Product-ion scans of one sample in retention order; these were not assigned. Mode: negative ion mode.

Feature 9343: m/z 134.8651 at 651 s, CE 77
| m/z | rel. int. |
|---|---|
| 134.866 | 100 |
| 99.926 | 32 |

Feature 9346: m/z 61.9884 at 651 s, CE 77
| m/z | rel. int. |
|---|---|
| 61.988 | 100 |
| 45.994 | 6 |

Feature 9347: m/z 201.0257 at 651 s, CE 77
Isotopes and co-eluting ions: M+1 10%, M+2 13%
| m/z | rel. int. |
|---|---|
| 59.014 | 100 |
| 157.036 | 6 |
| 201.027 | 5 |
| 152.582 | 3 |
| 188.582 | 3 |
| 45.192 | 3 |
| 81.702 | 3 |

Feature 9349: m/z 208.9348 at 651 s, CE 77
| m/z | rel. int. |
|---|---|
| 111.934 | 100 |
| 53.571 | 96 |
| 96.687 | 92 |
| 105.356 | 91 |
| 61.122 | 87 |

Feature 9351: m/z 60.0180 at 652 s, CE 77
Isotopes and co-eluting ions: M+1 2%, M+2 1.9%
| m/z | rel. int. |
|---|---|
| 60.017 | 100 |

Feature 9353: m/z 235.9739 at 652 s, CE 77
| m/z | rel. int. |
|---|---|
| 59.014 | 100 |
| 91.363 | 24 |
| 97.920 | 24 |
| 67.506 | 22 |
| 66.578 | 21 |

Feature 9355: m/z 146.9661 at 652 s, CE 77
| m/z | rel. int. |
|---|---|
| 61.988 | 100 |
| 45.994 | 4 |
| 146.966 | 1 |

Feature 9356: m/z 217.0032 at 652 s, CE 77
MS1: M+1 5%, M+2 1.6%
| m/z | rel. int. |
|---|---|
| 59.014 | 100 |
| 174.993 | 30 |
| 217.004 | 9 |
| 120.077 | 3 |

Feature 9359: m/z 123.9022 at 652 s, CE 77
| m/z | rel. int. |
|---|---|
| 123.902 | 100 |
| 104.543 | 7 |
| 56.887 | 7 |

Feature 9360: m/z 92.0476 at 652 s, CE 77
| m/z | rel. int. |
|---|---|
| 92.048 | 100 |
| 65.015 | 25 |
| 82.855 | 15 |
| 48.776 | 15 |
| 48.759 | 14 |
| 81.217 | 14 |

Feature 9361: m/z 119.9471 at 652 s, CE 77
| m/z | rel. int. |
|---|---|
| 61.988 | 100 |
| 82.274 | 9 |
| 42.439 | 9 |
| 58.121 | 9 |
| 62.385 | 9 |
| 96.234 | 8 |
| 81.908 | 8 |
| 40.608 | 8 |

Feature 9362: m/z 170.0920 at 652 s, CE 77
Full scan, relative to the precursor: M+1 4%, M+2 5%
| m/z | rel. int. |
|---|---|
| 153.065 | 100 |
| 85.587 | 52 |
| 123.701 | 48 |

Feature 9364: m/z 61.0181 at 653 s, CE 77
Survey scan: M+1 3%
| m/z | rel. int. |
|---|---|
| 61.018 | 100 |

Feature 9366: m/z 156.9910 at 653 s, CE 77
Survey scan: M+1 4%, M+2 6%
| m/z | rel. int. |
|---|---|
| 59.014 | 100 |
| 75.102 | 6 |
| 143.865 | 5 |

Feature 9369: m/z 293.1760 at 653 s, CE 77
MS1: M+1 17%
| m/z | rel. int. |
|---|---|
| 221.155 | 100 |
| 236.106 | 63 |
| 220.148 | 47 |
| 227.752 | 11 |
| 130.160 | 10 |

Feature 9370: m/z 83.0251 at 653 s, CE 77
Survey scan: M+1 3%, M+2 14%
| m/z | rel. int. |
|---|---|
| 83.025 | 100 |
| 41.015 | 39 |

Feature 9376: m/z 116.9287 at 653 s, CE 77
| m/z | rel. int. |
|---|---|
| 116.929 | 100 |
| 99.926 | 34 |
| 73.030 | 6 |
| 49.869 | 3 |
| 60.424 | 3 |
| 40.308 | 2 |
| 40.659 | 2 |

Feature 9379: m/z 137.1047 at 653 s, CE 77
| m/z | rel. int. |
|---|---|
| 137.105 | 100 |
| 99.926 | 14 |
| 100.063 | 10 |
| 50.960 | 9 |
| 76.055 | 8 |

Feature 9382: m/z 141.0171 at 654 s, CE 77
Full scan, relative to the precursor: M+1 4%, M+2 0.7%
| m/z | rel. int. |
|---|---|
| 59.014 | 100 |

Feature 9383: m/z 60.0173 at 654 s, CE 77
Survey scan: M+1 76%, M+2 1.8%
| m/z | rel. int. |
|---|---|
| 60.017 | 100 |

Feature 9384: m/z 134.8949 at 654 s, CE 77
| m/z | rel. int. |
|---|---|
| 134.895 | 100 |
| 99.926 | 11 |
| 67.067 | 2 |

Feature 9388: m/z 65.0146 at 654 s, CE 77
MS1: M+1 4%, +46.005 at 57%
| m/z | rel. int. |
|---|---|
| 65.015 | 100 |
| 57.861 | 6 |

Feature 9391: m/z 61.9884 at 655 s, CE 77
| m/z | rel. int. |
|---|---|
| 61.988 | 100 |
| 45.994 | 7 |

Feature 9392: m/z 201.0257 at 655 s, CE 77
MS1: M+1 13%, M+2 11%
| m/z | rel. int. |
|---|---|
| 59.014 | 100 |
| 157.036 | 5 |
| 184.735 | 4 |
| 65.450 | 4 |
| 121.174 | 3 |
| 74.613 | 3 |
| 49.502 | 3 |
| 156.521 | 3 |
| 118.692 | 3 |
| 54.679 | 3 |

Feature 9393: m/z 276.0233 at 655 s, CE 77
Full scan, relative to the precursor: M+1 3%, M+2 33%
| m/z | rel. int. |
|---|---|
| 171.009 | 100 |
| 168.993 | 86 |
| 229.015 | 50 |
| 185.025 | 44 |
| 197.001 | 39 |
| 155.900 | 18 |

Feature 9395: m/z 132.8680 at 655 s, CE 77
| m/z | rel. int. |
|---|---|
| 132.868 | 100 |
| 61.957 | 5 |

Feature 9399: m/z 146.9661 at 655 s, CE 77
| m/z | rel. int. |
|---|---|
| 61.988 | 100 |
| 45.993 | 4 |
| 146.966 | 1 |

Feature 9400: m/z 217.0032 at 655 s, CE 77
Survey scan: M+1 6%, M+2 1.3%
| m/z | rel. int. |
|---|---|
| 59.014 | 100 |
| 174.992 | 26 |
| 217.004 | 7 |
| 110.373 | 3 |
| 84.587 | 3 |

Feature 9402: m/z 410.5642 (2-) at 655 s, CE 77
| m/z | rel. int. |
|---|---|
| 134.047 | 100 |
| 783.959 | 48 |
| 258.402 | 43 |
| 480.554 | 37 |
| 158.925 | 37 |
| 165.061 | 36 |

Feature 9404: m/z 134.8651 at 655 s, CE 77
| m/z | rel. int. |
|---|---|
| 134.866 | 100 |
| 99.926 | 30 |
| 115.758 | 5 |
| 90.396 | 5 |
| 56.663 | 4 |

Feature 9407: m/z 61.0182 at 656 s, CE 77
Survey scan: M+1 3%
| m/z | rel. int. |
|---|---|
| 61.018 | 100 |

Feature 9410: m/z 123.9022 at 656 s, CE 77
| m/z | rel. int. |
|---|---|
| 123.902 | 100 |
| 82.544 | 8 |
| 47.980 | 8 |

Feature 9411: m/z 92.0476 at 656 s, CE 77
| m/z | rel. int. |
|---|---|
| 92.048 | 100 |
| 65.015 | 19 |
| 65.949 | 18 |

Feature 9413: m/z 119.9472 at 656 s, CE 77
| m/z | rel. int. |
|---|---|
| 61.988 | 100 |
| 79.408 | 8 |
| 72.133 | 8 |
| 83.698 | 8 |
| 59.366 | 8 |

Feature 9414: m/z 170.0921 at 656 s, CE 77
| m/z | rel. int. |
|---|---|
| 153.066 | 100 |
| 44.691 | 72 |
| 60.143 | 63 |
| 109.217 | 61 |
| 92.119 | 61 |

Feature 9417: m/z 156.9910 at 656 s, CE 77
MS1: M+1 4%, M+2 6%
| m/z | rel. int. |
|---|---|
| 59.014 | 100 |
| 41.105 | 7 |
| 76.608 | 7 |
| 102.629 | 6 |
| 61.682 | 6 |
| 66.085 | 5 |

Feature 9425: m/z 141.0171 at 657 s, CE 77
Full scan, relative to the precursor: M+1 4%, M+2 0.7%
| m/z | rel. int. |
|---|---|
| 59.014 | 100 |

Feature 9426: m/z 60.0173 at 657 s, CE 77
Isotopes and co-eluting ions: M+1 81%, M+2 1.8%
| m/z | rel. int. |
|---|---|
| 60.017 | 100 |
| 59.014 | 1 |

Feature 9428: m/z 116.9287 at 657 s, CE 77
| m/z | rel. int. |
|---|---|
| 116.929 | 100 |
| 99.926 | 36 |
| 73.030 | 3 |
| 45.693 | 2 |

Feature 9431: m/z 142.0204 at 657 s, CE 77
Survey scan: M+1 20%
| m/z | rel. int. |
|---|---|
| 60.017 | 100 |
| 59.014 | 97 |
| 47.867 | 12 |
| 74.092 | 12 |
| 54.722 | 10 |
| 53.121 | 10 |
| 68.264 | 10 |

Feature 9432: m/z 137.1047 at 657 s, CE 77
| m/z | rel. int. |
|---|---|
| 137.105 | 100 |
| 99.926 | 24 |

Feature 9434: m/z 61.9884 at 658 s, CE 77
| m/z | rel. int. |
|---|---|
| 61.988 | 100 |
| 45.994 | 7 |

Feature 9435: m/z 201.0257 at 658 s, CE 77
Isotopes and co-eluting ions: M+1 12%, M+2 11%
| m/z | rel. int. |
|---|---|
| 59.014 | 100 |
| 157.036 | 6 |
| 201.025 | 5 |

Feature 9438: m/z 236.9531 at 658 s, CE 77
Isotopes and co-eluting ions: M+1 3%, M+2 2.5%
| m/z | rel. int. |
|---|---|
| 116.929 | 100 |
| 99.926 | 44 |
| 59.014 | 10 |
| 178.912 | 8 |

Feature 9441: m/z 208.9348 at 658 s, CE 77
| m/z | rel. int. |
|---|---|
| 77.619 | 100 |
| 149.278 | 99 |
| 170.152 | 99 |
| 59.490 | 96 |
| 61.729 | 94 |
| 58.750 | 85 |

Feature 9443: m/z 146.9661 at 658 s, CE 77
| m/z | rel. int. |
|---|---|
| 61.988 | 100 |
| 45.994 | 3 |

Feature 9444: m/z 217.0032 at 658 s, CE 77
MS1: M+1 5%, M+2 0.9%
| m/z | rel. int. |
|---|---|
| 59.014 | 100 |
| 174.993 | 32 |
| 217.002 | 6 |
| 98.972 | 3 |

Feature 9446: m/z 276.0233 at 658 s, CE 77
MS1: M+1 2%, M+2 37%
| m/z | rel. int. |
|---|---|
| 168.993 | 100 |
| 171.010 | 94 |
| 197.001 | 57 |
| 229.015 | 49 |
| 185.024 | 39 |
| 98.063 | 31 |
| 99.966 | 25 |
| 85.950 | 22 |
| 276.025 | 22 |
| 52.990 | 21 |

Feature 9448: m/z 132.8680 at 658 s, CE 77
| m/z | rel. int. |
|---|---|
| 132.868 | 100 |
| 41.133 | 4 |
| 85.484 | 4 |

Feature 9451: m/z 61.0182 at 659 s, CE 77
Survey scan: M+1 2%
| m/z | rel. int. |
|---|---|
| 61.018 | 100 |

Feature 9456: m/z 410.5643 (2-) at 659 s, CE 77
| m/z | rel. int. |
|---|---|
| 737.471 | 100 |
| 230.278 | 100 |
| 95.019 | 98 |
| 352.145 | 92 |
| 605.442 | 89 |
| 582.242 | 84 |
| 146.823 | 81 |

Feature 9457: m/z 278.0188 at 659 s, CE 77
| m/z | rel. int. |
|---|---|
| 173.005 | 100 |
| 75.718 | 94 |
| 218.640 | 92 |
| 178.303 | 90 |
| 50.943 | 73 |

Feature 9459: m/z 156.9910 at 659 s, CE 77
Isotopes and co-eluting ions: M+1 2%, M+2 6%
| m/z | rel. int. |
|---|---|
| 59.014 | 100 |
| 46.757 | 5 |
| 51.017 | 4 |
| 57.859 | 4 |
| 67.583 | 4 |

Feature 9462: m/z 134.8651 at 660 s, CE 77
| m/z | rel. int. |
|---|---|
| 134.866 | 100 |
| 99.926 | 35 |
| 69.025 | 5 |

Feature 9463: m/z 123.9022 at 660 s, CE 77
| m/z | rel. int. |
|---|---|
| 123.902 | 100 |
| 62.409 | 10 |

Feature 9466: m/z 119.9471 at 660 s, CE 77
| m/z | rel. int. |
|---|---|
| 61.988 | 100 |
| 80.384 | 16 |
| 70.824 | 13 |
| 61.975 | 13 |
| 41.694 | 12 |
| 47.447 | 11 |

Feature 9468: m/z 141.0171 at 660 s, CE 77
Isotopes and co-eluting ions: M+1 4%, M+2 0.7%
| m/z | rel. int. |
|---|---|
| 59.014 | 100 |

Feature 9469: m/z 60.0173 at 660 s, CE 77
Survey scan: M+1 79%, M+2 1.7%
| m/z | rel. int. |
|---|---|
| 60.017 | 100 |

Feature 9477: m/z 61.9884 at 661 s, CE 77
| m/z | rel. int. |
|---|---|
| 61.988 | 100 |
| 45.994 | 6 |

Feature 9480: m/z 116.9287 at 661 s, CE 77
| m/z | rel. int. |
|---|---|
| 116.929 | 100 |
| 99.926 | 34 |
| 73.030 | 5 |
| 108.080 | 2 |
| 111.069 | 2 |

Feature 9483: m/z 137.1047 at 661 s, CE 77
| m/z | rel. int. |
|---|---|
| 137.105 | 100 |
| 99.926 | 16 |
| 93.046 | 13 |

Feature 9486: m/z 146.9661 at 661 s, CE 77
| m/z | rel. int. |
|---|---|
| 61.988 | 100 |
| 45.994 | 3 |
| 146.966 | 1 |

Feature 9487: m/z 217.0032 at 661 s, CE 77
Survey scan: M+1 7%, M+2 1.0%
| m/z | rel. int. |
|---|---|
| 59.014 | 100 |
| 174.993 | 26 |
| 217.003 | 8 |

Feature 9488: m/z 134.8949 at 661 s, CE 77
| m/z | rel. int. |
|---|---|
| 134.895 | 100 |
| 99.926 | 15 |
| 65.001 | 3 |

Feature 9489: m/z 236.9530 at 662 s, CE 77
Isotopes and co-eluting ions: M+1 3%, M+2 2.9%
| m/z | rel. int. |
|---|---|
| 116.929 | 100 |
| 99.926 | 43 |
| 59.014 | 12 |
| 222.989 | 8 |

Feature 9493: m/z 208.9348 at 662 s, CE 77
| m/z | rel. int. |
|---|---|
| 55.941 | 100 |
| 99.256 | 96 |
| 191.425 | 94 |
| 57.167 | 80 |

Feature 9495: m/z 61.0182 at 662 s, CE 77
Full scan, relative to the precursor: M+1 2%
| m/z | rel. int. |
|---|---|
| 61.018 | 100 |

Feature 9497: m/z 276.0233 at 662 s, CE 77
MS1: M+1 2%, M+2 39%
| m/z | rel. int. |
|---|---|
| 168.993 | 100 |
| 171.010 | 91 |
| 229.014 | 54 |
| 185.026 | 43 |
| 197.000 | 41 |
| 85.059 | 30 |
| 226.999 | 28 |
| 231.029 | 26 |

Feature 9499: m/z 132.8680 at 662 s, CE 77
| m/z | rel. int. |
|---|---|
| 132.868 | 100 |
| 43.129 | 6 |
| 44.695 | 5 |
| 127.845 | 5 |
| 61.771 | 5 |
| 40.432 | 4 |

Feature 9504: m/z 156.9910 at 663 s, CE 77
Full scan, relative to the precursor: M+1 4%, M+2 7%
| m/z | rel. int. |
|---|---|
| 59.014 | 100 |
| 58.945 | 6 |
| 43.323 | 5 |

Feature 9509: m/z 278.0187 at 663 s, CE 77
| m/z | rel. int. |
|---|---|
| 170.989 | 100 |
| 173.005 | 68 |
| 231.009 | 45 |
| 258.273 | 44 |
| 241.066 | 40 |

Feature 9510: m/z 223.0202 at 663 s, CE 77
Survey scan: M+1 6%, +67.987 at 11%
| m/z | rel. int. |
|---|---|
| 59.014 | 100 |
| 67.483 | 58 |
| 116.094 | 56 |
| 130.844 | 51 |

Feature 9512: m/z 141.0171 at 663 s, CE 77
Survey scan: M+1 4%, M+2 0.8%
| m/z | rel. int. |
|---|---|
| 59.014 | 100 |

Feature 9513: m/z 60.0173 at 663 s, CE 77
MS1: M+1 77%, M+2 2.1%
| m/z | rel. int. |
|---|---|
| 60.017 | 100 |

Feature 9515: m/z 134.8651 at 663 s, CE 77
| m/z | rel. int. |
|---|---|
| 134.866 | 100 |
| 99.926 | 27 |
| 49.622 | 5 |
| 77.696 | 5 |
| 77.541 | 4 |
| 64.693 | 4 |
| 43.562 | 4 |

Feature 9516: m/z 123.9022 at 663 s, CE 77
| m/z | rel. int. |
|---|---|
| 123.902 | 100 |
| 54.493 | 10 |
| 47.885 | 10 |
| 58.722 | 10 |
| 48.649 | 10 |
| 44.187 | 9 |
| 43.769 | 8 |

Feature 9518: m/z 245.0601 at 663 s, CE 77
| m/z | rel. int. |
|---|---|
| 160.083 | 100 |
| 61.988 | 65 |
| 129.103 | 29 |
| 111.127 | 22 |
| 56.006 | 22 |

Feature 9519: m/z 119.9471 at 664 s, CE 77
| m/z | rel. int. |
|---|---|
| 61.988 | 100 |
| 45.306 | 10 |
| 70.900 | 9 |
| 86.633 | 9 |
| 72.564 | 8 |

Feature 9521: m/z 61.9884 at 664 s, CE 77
| m/z | rel. int. |
|---|---|
| 61.988 | 100 |
| 45.994 | 6 |

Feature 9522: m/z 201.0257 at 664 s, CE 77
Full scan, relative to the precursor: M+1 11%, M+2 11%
| m/z | rel. int. |
|---|---|
| 59.014 | 100 |
| 157.036 | 8 |
| 201.027 | 3 |
| 50.882 | 3 |

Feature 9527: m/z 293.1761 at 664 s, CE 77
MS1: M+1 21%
| m/z | rel. int. |
|---|---|
| 221.155 | 100 |
| 220.147 | 59 |
| 236.106 | 48 |
| 62.878 | 13 |

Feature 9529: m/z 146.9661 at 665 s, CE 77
| m/z | rel. int. |
|---|---|
| 61.988 | 100 |
| 45.994 | 3 |
| 146.966 | 1 |

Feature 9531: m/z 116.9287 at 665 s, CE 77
| m/z | rel. int. |
|---|---|
| 116.929 | 100 |
| 99.926 | 38 |
| 73.030 | 4 |
| 58.470 | 2 |
| 72.697 | 2 |

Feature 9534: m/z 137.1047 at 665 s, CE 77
| m/z | rel. int. |
|---|---|
| 137.105 | 100 |
| 99.926 | 18 |
| 94.981 | 11 |

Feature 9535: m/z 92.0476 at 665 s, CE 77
| m/z | rel. int. |
|---|---|
| 92.048 | 100 |
| 65.015 | 34 |
| 70.978 | 14 |

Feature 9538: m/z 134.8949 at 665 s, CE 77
| m/z | rel. int. |
|---|---|
| 134.895 | 100 |
| 99.926 | 16 |
| 55.998 | 2 |

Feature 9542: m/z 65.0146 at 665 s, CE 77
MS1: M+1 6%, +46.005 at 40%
| m/z | rel. int. |
|---|---|
| 65.015 | 100 |
| 40.439 | 4 |

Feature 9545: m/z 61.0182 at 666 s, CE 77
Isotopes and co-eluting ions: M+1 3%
| m/z | rel. int. |
|---|---|
| 61.018 | 100 |

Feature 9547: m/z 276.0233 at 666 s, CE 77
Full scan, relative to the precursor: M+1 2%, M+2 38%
| m/z | rel. int. |
|---|---|
| 171.009 | 100 |
| 168.994 | 96 |
| 229.014 | 61 |
| 185.024 | 43 |
| 231.030 | 42 |
| 197.000 | 39 |
| 226.998 | 37 |
| 276.022 | 25 |
| 187.004 | 24 |
| 213.135 | 24 |

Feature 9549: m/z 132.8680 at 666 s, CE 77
| m/z | rel. int. |
|---|---|
| 132.868 | 100 |
| 89.033 | 5 |
| 47.924 | 5 |

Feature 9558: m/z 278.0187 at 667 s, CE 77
| m/z | rel. int. |
|---|---|
| 173.004 | 100 |
| 170.989 | 92 |
| 198.997 | 72 |
| 248.809 | 55 |
| 102.880 | 55 |
| 220.212 | 53 |

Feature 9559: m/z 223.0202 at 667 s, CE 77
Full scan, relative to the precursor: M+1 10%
| m/z | rel. int. |
|---|---|
| 59.014 | 100 |
| 158.568 | 31 |
| 53.809 | 28 |

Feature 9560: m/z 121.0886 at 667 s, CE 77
| m/z | rel. int. |
|---|---|
| 121.089 | 100 |
| 51.612 | 14 |
| 98.758 | 12 |

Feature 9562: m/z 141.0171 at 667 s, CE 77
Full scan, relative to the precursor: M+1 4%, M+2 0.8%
| m/z | rel. int. |
|---|---|
| 59.014 | 100 |
| 141.018 | 1 |

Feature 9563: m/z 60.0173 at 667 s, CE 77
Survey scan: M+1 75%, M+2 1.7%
| m/z | rel. int. |
|---|---|
| 60.017 | 100 |

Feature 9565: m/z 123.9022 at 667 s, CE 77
| m/z | rel. int. |
|---|---|
| 123.902 | 100 |
| 45.664 | 9 |
| 69.281 | 9 |
| 57.821 | 9 |
| 55.834 | 8 |
| 92.524 | 8 |
| 48.282 | 8 |

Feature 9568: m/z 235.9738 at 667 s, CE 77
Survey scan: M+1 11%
| m/z | rel. int. |
|---|---|
| 59.014 | 100 |
| 56.128 | 39 |
| 194.595 | 38 |
| 110.209 | 32 |

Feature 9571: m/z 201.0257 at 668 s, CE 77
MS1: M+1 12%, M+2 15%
| m/z | rel. int. |
|---|---|
| 59.014 | 100 |
| 157.035 | 6 |
| 201.025 | 4 |
| 71.581 | 3 |
| 76.746 | 3 |

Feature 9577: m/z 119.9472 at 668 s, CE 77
| m/z | rel. int. |
|---|---|
| 61.988 | 100 |
| 44.228 | 10 |
| 95.476 | 9 |
| 89.542 | 8 |
| 92.835 | 8 |

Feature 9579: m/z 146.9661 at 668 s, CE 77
| m/z | rel. int. |
|---|---|
| 61.988 | 100 |
| 45.994 | 3 |

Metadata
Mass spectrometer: Thermo Orbitrap Exploris 240
Run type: pooled QC
Sample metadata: material: Bacterial cells
Data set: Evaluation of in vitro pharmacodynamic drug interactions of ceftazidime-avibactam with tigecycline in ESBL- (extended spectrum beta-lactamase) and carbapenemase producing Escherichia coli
